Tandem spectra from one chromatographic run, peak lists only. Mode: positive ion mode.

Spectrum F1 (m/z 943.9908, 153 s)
226.110 / 17; 265.840 / 4; 450.862 / 10; 455.937 / 11; 494.779 / 8; 571.839 / 10; 574.593 / 5; 576.049 / 9; 577.893 / 11; 585.081 / 6; 604.820 / 4; 605.919 / 7; 607.805 / 7; 646.855 / 12; 688.654 / 2; 736.762 / 6; 766.010 / 3; 766.799 / 9; 792.507 / 5; 834.900 / 8; 861.173 / 9; 888.842 / 7; 943.990 / 100

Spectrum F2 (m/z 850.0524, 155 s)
175.032 / 6; 226.106 / 12; 232.900 / 4; 248.907 / 5; 317.938 / 4; 320.916 / 6; 383.940 / 4; 485.878 / 5; 543.969 / 6; 563.978 / 6; 568.971 / 5; 582.698 / 5; 584.955 / 5; 592.042 / 5; 594.951 / 4; 651.740 / 5; 655.970 / 9; 656.967 / 7; 675.986 / 9; 711.951 / 5; 716.481 / 6; 808.004 / 100; 808.163 / 4; 808.981 / 13; 809.984 / 5; 811.004 / 5; 850.046 / 57

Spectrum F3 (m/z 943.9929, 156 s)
131.053 / 10; 168.072 / 5; 183.937 / 6; 412.758 / 8; 474.794 / 2; 496.973 / 12; 504.377 / 3; 530.916 / 9; 551.091 / 7; 594.328 / 6; 596.633 / 8; 624.069 / 7; 625.070 / 9; 772.054 / 7; 819.649 / 3; 821.090 / 2; 904.716 / 4; 943.990 / 100

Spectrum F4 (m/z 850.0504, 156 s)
129.051 / 7; 161.025 / 7; 228.120 / 5; 229.926 / 11; 243.935 / 8; 247.930 / 6; 248.925 / 4; 275.933 / 10; 319.937 / 5; 339.941 / 4; 452.931 / 6; 471.976 / 9; 523.960 / 5; 543.815 / 5; 554.006 / 5; 563.968 / 8; 588.274 / 5; 629.847 / 5; 635.959 / 6; 655.958 / 5; 675.971 / 21; 676.068 / 6; 762.363 / 8; 790.976 / 5; 807.932 / 5; 808.003 / 100; 808.170 / 8; 809.006 / 18; 809.062 / 7; 850.048 / 31

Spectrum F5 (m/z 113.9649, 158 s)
100.942 / 32; 113.963 / 100

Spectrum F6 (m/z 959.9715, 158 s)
310.760 / 15; 482.754 / 9; 497.915 / 4; 531.058 / 9; 540.773 / 7; 595.964 / 11; 623.793 / 8; 624.531 / 7; 659.758 / 11; 664.929 / 3; 815.689 / 9; 815.738 / 7; 835.327 / 4; 843.966 / 12; 899.547 / 8; 924.928 / 9; 958.028 / 13; 959.974 / 100

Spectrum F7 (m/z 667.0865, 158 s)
180.119 / 9; 274.932 / 8; 301.007 / 7; 310.928 / 9; 336.940 / 9; 351.959 / 8; 353.928 / 9; 354.950 / 6; 382.979 / 13; 391.968 / 6; 393.972 / 8; 401.047 / 8; 413.985 / 7; 455.989 / 6; 457.980 / 5; 460.999 / 8; 471.854 / 6; 477.986 / 5; 493.130 / 4; 540.016 / 9; 622.036 / 100; 623.047 / 13; 623.309 / 4; 624.034 / 12

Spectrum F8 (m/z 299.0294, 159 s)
92.049 / 8; 116.028 / 8; 120.044 / 16; 121.051 / 7; 138.043 / 7; 148.047 / 13; 173.077 / 5; 184.006 / 69; 185.006 / 11; 186.006 / 7; 201.054 / 7; 230.893 / 5; 239.237 / 14; 240.241 / 6; 257.248 / 8; 258.247 / 15; 259.257 / 7; 262.933 / 7; 296.728 / 3; 297.211 / 5; 297.246 / 5; 299.028 / 100

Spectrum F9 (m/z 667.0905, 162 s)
237.146 / 8; 247.941 / 7; 268.928 / 5; 282.015 / 7; 309.971 / 4; 322.739 / 5; 327.957 / 5; 368.028 / 7; 372.877 / 8; 393.978 / 10; 440.849 / 6; 455.983 / 7; 461.015 / 5; 540.010 / 10; 540.988 / 5; 570.713 / 6; 587.928 / 4; 622.028 / 100; 622.104 / 9; 623.034 / 11; 623.142 / 9; 629.151 / 4

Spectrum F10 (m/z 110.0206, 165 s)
87.005 / 32; 89.503 / 12; 98.511 / 100; 99.014 / 5

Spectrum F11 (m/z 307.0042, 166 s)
185.187 / 100; 221.121 / 49; 238.079 / 76; 250.103 / 76

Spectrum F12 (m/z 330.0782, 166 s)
156.013 / 34; 285.020 / 100; 286.027 / 12; 287.017 / 21; 296.097 / 5

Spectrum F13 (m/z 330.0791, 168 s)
108.013 / 5; 108.044 / 5; 156.012 / 56; 156.040 / 6; 173.130 / 6; 243.988 / 4; 246.006 / 5; 284.978 / 5; 285.020 / 100; 285.187 / 4; 286.022 / 15; 287.017 / 19; 293.134 / 6

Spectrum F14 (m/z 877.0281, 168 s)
307.003 / 100; 308.007 / 10; 309.001 / 32; 348.026 / 7

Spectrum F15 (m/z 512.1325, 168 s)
215.928 / 5; 226.108 / 24; 227.051 / 5; 227.118 / 5; 228.122 / 100; 295.160 / 5; 307.002 / 12; 313.023 / 5; 469.038 / 6

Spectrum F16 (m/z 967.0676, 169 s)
789.981 / 14; 922.011 / 100; 923.014 / 19

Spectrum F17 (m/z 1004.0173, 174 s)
340.977 / 18; 496.990 / 18; 517.953 / 20; 704.783 / 12; 747.427 / 13; 748.846 / 12; 790.007 / 10; 904.641 / 8; 924.682 / 9; 944.003 / 100; 944.061 / 29; 945.012 / 39; 950.870 / 4; 953.439 / 4; 1001.237 / 19

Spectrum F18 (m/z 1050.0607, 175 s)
129.051 / 100; 130.056 / 32; 348.913 / 18; 396.771 / 21; 533.211 / 23; 576.738 / 19; 590.127 / 16; 594.788 / 10; 636.872 / 15; 639.747 / 15; 712.695 / 15; 714.911 / 25; 716.832 / 25; 790.796 / 12; 811.755 / 14; 845.446 / 17; 854.708 / 18; 855.658 / 22; 860.851 / 12; 924.211 / 10; 963.460 / 7; 971.711 / 7; 1046.993 / 10

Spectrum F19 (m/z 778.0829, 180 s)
213.905 / 12; 222.881 / 18; 236.956 / 14; 240.106 / 24; 256.965 / 19; 310.762 / 14; 313.036 / 16; 326.994 / 14; 406.777 / 12; 419.979 / 12; 438.756 / 9; 480.019 / 4; 554.984 / 12; 561.980 / 16; 562.972 / 12; 606.671 / 13; 613.181 / 9; 629.970 / 14; 671.001 / 13; 694.002 / 100; 695.008 / 36; 695.987 / 7; 720.640 / 8; 736.052 / 39; 742.265 / 9

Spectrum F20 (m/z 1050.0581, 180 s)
126.053 / 13; 128.071 / 14; 129.054 / 100; 315.005 / 7; 466.823 / 8; 569.782 / 7; 620.973 / 9; 751.587 / 11; 784.875 / 5; 816.619 / 6; 820.817 / 5; 885.320 / 7; 943.980 / 8; 950.976 / 7; 1047.222 / 7

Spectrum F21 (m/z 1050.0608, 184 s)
129.053 / 100; 141.056 / 12; 229.126 / 9; 290.922 / 11; 360.695 / 9; 399.707 / 13; 523.852 / 10; 543.934 / 7; 624.786 / 12; 644.923 / 9; 692.432 / 11; 712.054 / 7; 786.451 / 7; 809.864 / 5; 906.411 / 11; 943.987 / 7

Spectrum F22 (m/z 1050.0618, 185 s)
107.053 / 15; 129.054 / 100; 198.117 / 20; 299.922 / 11; 414.274 / 13; 438.887 / 15; 468.861 / 12; 530.918 / 14; 581.012 / 10; 617.528 / 8; 661.626 / 8; 669.261 / 9; 765.194 / 7; 776.650 / 14; 783.516 / 14; 790.003 / 10; 831.121 / 16; 838.123 / 12; 889.172 / 15; 947.286 / 7; 1005.985 / 6; 1009.872 / 10

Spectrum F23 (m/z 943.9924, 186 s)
138.905 / 16; 364.848 / 11; 435.861 / 17; 662.529 / 11; 687.626 / 6; 813.974 / 6; 844.457 / 8; 923.273 / 5; 943.994 / 100

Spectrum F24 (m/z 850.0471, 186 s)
185.948 / 5; 211.905 / 5; 224.088 / 5; 231.061 / 5; 250.816 / 7; 261.966 / 6; 271.928 / 7; 275.927 / 6; 287.997 / 5; 297.923 / 5; 325.990 / 5; 359.943 / 4; 441.996 / 7; 486.903 / 4; 543.960 / 16; 563.955 / 8; 564.005 / 7; 564.968 / 8; 567.969 / 4; 607.847 / 4; 655.985 / 4; 661.159 / 7; 675.954 / 5; 675.995 / 6; 696.005 / 7; 808.002 / 100; 808.098 / 5; 808.865 / 8; 808.990 / 21; 812.120 / 5; 850.037 / 21

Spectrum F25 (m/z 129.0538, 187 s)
86.109 / 43; 86.955 / 31; 129.053 / 100

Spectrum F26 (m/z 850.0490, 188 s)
226.106 / 6; 240.982 / 6; 320.907 / 5; 410.969 / 5; 447.353 / 5; 452.869 / 6; 525.766 / 5; 563.975 / 7; 636.873 / 4; 675.973 / 6; 709.799 / 6; 807.934 / 15; 808.005 / 100; 809.019 / 16; 850.047 / 39

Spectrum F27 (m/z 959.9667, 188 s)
224.084 / 18; 265.213 / 10; 478.883 / 5; 591.698 / 11; 592.045 / 10; 682.800 / 18; 713.969 / 16; 720.048 / 11; 825.958 / 11; 831.811 / 8; 834.601 / 11; 843.972 / 18; 845.653 / 14; 862.779 / 11; 922.013 / 11; 957.879 / 8; 958.012 / 28; 959.960 / 100

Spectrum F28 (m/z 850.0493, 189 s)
153.002 / 6; 215.960 / 5; 254.966 / 7; 320.918 / 5; 361.920 / 5; 363.909 / 7; 411.943 / 13; 432.935 / 5; 434.938 / 6; 437.988 / 6; 451.943 / 5; 452.931 / 5; 469.964 / 6; 471.961 / 7; 523.946 / 5; 543.963 / 7; 563.968 / 9; 564.941 / 4; 568.892 / 6; 603.712 / 5; 615.995 / 6; 626.777 / 7; 635.978 / 4; 655.973 / 6; 675.974 / 9; 695.981 / 6; 767.183 / 7; 774.288 / 7; 808.006 / 100; 808.140 / 6; 808.992 / 4; 809.042 / 6; 809.998 / 11; 850.056 / 58

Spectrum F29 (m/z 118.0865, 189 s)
95.508 / 14; 118.086 / 100

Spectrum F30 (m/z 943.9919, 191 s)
140.066 / 8; 217.104 / 13; 308.766 / 9; 362.151 / 8; 415.903 / 9; 450.124 / 9; 466.701 / 15; 474.898 / 7; 508.884 / 3; 517.101 / 11; 601.580 / 5; 661.811 / 5; 691.012 / 8; 783.459 / 6; 890.785 / 8; 925.433 / 7; 943.987 / 100

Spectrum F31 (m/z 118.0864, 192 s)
118.085 / 100; 118.127 / 23

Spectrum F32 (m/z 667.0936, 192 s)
260.003 / 7; 269.937 / 7; 313.019 / 7; 331.958 / 17; 332.945 / 9; 333.953 / 7; 371.965 / 8; 393.965 / 5; 412.012 / 14; 413.972 / 8; 415.973 / 8; 476.006 / 8; 477.974 / 13; 486.786 / 5; 531.681 / 6; 534.774 / 16; 539.024 / 9; 540.004 / 6; 541.713 / 10; 543.150 / 7; 555.858 / 10; 558.019 / 8; 559.001 / 5; 561.224 / 7; 622.029 / 100; 623.021 / 19; 626.504 / 8; 664.813 / 9

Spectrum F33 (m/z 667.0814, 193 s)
229.923 / 8; 248.925 / 5; 267.936 / 7; 274.924 / 8; 276.974 / 9; 285.943 / 8; 289.927 / 7; 295.197 / 8; 324.232 / 7; 344.958 / 10; 352.036 / 9; 353.955 / 11; 391.966 / 6; 393.981 / 9; 477.977 / 5; 482.088 / 5; 494.042 / 7; 495.998 / 8; 591.695 / 7; 622.024 / 100; 622.131 / 9; 623.034 / 18; 665.174 / 5

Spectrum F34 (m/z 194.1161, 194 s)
131.948 / 9; 171.179 / 5; 176.000 / 10; 177.031 / 13; 194.116 / 100

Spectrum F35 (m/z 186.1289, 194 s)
95.011 / 11; 114.087 / 12; 117.085 / 19; 127.094 / 15; 128.951 / 15; 145.108 / 53; 146.106 / 15; 146.132 / 24; 146.838 / 9; 148.933 / 10; 159.959 / 14; 161.097 / 21; 161.939 / 6; 161.974 / 19; 163.115 / 100; 186.132 / 71

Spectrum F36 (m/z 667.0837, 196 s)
229.918 / 5; 292.938 / 5; 306.771 / 6; 310.014 / 9; 318.922 / 5; 349.100 / 7; 351.973 / 12; 478.003 / 6; 517.740 / 8; 540.024 / 11; 541.019 / 6; 542.829 / 5; 546.794 / 6; 547.810 / 6; 576.913 / 11; 622.032 / 100; 622.155 / 7; 623.028 / 10; 624.046 / 5; 635.390 / 12

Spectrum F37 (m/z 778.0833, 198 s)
216.867 / 17; 245.930 / 20; 276.891 / 21; 285.036 / 17; 397.880 / 10; 424.830 / 8; 442.988 / 17; 481.200 / 11; 494.709 / 9; 502.830 / 18; 513.977 / 20; 531.839 / 20; 544.515 / 6; 558.872 / 21; 561.979 / 14; 581.970 / 12; 590.941 / 13; 623.853 / 18; 644.948 / 12; 688.789 / 12; 693.987 / 100; 694.981 / 15; 704.021 / 10; 725.190 / 12; 736.041 / 5; 737.019 / 13; 778.089 / 16

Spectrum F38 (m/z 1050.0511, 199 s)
129.052 / 100; 130.054 / 33; 228.126 / 20; 290.953 / 22; 353.192 / 14; 427.769 / 8; 489.782 / 15; 505.838 / 12; 536.576 / 10; 658.131 / 13; 708.022 / 8; 776.486 / 8; 787.794 / 18; 924.967 / 11; 944.012 / 4; 952.617 / 9; 973.904 / 13; 1013.607 / 19

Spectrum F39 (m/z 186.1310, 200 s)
99.062 / 27; 117.979 / 11; 127.093 / 22; 128.967 / 9; 140.084 / 18; 143.991 / 8; 145.105 / 46; 145.932 / 5; 145.955 / 11; 162.107 / 22; 163.114 / 100; 164.114 / 19

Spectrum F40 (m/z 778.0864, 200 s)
317.938 / 28; 328.958 / 12; 346.988 / 18; 387.739 / 17; 398.883 / 24; 407.094 / 21; 431.966 / 5; 446.794 / 22; 450.914 / 22; 454.249 / 28; 465.710 / 36; 469.972 / 13; 480.002 / 11; 519.835 / 22; 574.788 / 23; 650.033 / 12; 687.913 / 17; 693.985 / 100; 694.352 / 7; 694.647 / 14; 696.795 / 22; 698.169 / 12; 698.914 / 13; 704.138 / 12

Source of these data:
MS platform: maXis
Preparation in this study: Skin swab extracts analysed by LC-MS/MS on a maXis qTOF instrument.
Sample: run type: pooled QC
Title: skin swabs
Accession: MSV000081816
